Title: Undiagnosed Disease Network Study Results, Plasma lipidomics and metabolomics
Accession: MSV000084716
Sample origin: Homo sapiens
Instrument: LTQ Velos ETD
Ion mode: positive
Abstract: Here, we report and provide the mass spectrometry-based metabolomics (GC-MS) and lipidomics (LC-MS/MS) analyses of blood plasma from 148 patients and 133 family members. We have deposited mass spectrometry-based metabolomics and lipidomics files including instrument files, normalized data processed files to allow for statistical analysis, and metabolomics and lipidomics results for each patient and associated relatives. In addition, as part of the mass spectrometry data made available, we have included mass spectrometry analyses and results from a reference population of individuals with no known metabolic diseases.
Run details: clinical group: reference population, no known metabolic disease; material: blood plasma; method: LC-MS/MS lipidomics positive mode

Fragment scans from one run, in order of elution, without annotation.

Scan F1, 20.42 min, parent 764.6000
184.0709:100 185.0945:53 186.0708:52 187.0710:11 476.9139:3 478.4299:6 504.3967:7 577.6779:6 624.1023:4 637.0629:20 735.7137:7

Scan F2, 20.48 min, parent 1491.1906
731.6244:51 745.7921:3 760.6550:73 774.6682:9 943.6932:100

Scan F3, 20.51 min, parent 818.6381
184.0362:18 633.7302:10 759.7272:10 760.7416:100

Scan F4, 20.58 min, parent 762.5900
184.1092:100 185.0767:28 186.0981:11

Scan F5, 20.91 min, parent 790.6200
125.0002:4 184.0740:100 185.0776:41 186.0783:41 187.0815:9

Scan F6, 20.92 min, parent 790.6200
184.0034:100 185.0453:46 186.0569:43 187.0274:8

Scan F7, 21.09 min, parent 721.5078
184.0710:100 185.1233:18 186.1595:10 255.2626:4 283.2805:3 368.0461:3 482.4557:4 547.4577:4 574.4936:3 596.6591:8 597.7400:19 617.7756:4 661.4929:5 663.4816:14 684.7444:5 703.0399:3 703.9808:7

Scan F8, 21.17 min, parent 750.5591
184.0654:100 185.0597:22 359.3152:5 364.2769:5 390.2928:21 392.3751:17 609.6696:3 625.6207:42 626.6941:35 663.4769:10 706.7869:4 707.6594:6 732.6754:7

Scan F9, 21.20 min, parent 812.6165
184.0442:100 185.0144:6 752.5738:3 753.5132:12 794.6885:5

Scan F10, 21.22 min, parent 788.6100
184.0556:100 185.0123:17 186.0678:3

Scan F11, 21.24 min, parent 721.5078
184.0740:100 185.0776:23 186.0783:12

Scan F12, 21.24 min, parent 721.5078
184.0598:100 185.0280:24 186.0524:16 479.3433:4 480.4245:5 703.5892:3

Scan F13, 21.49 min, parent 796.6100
184.0569:100 185.0132:15 526.3940:5 527.3790:8 736.6064:8 737.5701:7

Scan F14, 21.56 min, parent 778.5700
385.2886:20 386.2817:32 387.2705:18 389.3442:22 390.2972:62 392.3286:85 393.3096:100 394.3007:41 637.6030:3 748.8736:10 759.6035:22 760.6576:47

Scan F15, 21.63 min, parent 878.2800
237.0621:16 279.0952:30 311.0755:3 607.1523:4 828.2527:9 829.2364:100

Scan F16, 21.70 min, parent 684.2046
147.0663:8 149.0455:34 167.0560:5 207.0332:8 221.0855:47 223.0647:8 225.0440:34 239.0959:17 266.2856:5 267.0005:8 281.0522:20 285.0108:24 299.0630:15 324.9874:3 341.0194:100 355.0716:64 359.0300:88 400.9865:17 415.0389:3 418.9975:6 429.0906:32 475.0060:7

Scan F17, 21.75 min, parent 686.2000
149.0454:63 221.0851:68 222.0854:20 223.0811:23 225.0439:54 227.0403:17 239.0959:25 281.0518:19 285.0103:30 287.0068:17 341.0188:100 342.0193:59 343.0168:97 355.0713:64 356.0724:34 357.0690:71 359.0297:87 360.0300:48 361.0275:96 402.9844:23 429.0908:19 431.0883:44

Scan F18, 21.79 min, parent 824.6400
184.0303:100 185.0227:23 186.0604:8 506.4174:4 641.5754:4 681.8088:8 682.4461:4 764.5815:13 765.5462:31 781.5521:7 794.5140:4

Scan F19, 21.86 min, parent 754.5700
361.3145:14 362.3140:23 363.3170:16 392.3555:72 393.3410:100 394.3194:58 735.7689:11 736.6940:39

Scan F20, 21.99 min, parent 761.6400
184.0782:100 185.0672:26 186.0387:9 743.6524:17

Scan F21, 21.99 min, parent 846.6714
184.0507:11 661.7365:12 787.8561:6 788.6684:100

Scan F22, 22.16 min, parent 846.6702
184.0804:10 530.6290:4 531.6495:4 661.7758:46 663.7535:4 704.1671:6 705.5333:8 786.7181:7 787.6793:66 788.7100:100 816.4362:16 817.1445:4 828.3513:4 828.9694:6 837.4283:11

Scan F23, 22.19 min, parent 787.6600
184.0887:100 185.0957:22 186.0809:7 768.7319:5 769.7582:16

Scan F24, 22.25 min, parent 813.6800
184.0405:100 185.0215:22 186.0299:5 794.7429:14 795.6790:14

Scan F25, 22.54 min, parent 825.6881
184.0474:100 765.6247:16 766.6064:24 795.4575:6 796.3436:5 807.7213:21

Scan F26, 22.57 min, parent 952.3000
237.0635:14 681.1860:5 902.6694:24 903.3129:100

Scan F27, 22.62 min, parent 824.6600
184.0716:100 641.6989:7 763.7238:9 764.6781:65 765.6270:76 794.9158:5

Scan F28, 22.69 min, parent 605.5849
264.2623:3 299.2605:56 300.2448:3 346.3418:46 569.6730:5 570.6099:62 586.6746:6 588.5196:100

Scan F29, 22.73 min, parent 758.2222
147.0662:13 149.0454:63 167.0560:9 184.0740:69 207.0331:8 221.0853:48 225.0438:31 239.0957:17 267.0002:6 281.0520:100 285.0106:14 299.0628:80 326.9669:11 341.0192:69 344.9778:18 355.0714:47 359.0297:60 400.9870:5 415.0382:61 429.0903:18 475.0057:8 503.1093:5

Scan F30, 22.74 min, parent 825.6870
184.0388:100 185.0284:14 685.6566:10 703.6708:7 766.6488:14 767.7092:19 783.6323:68 796.4455:3 808.8008:24
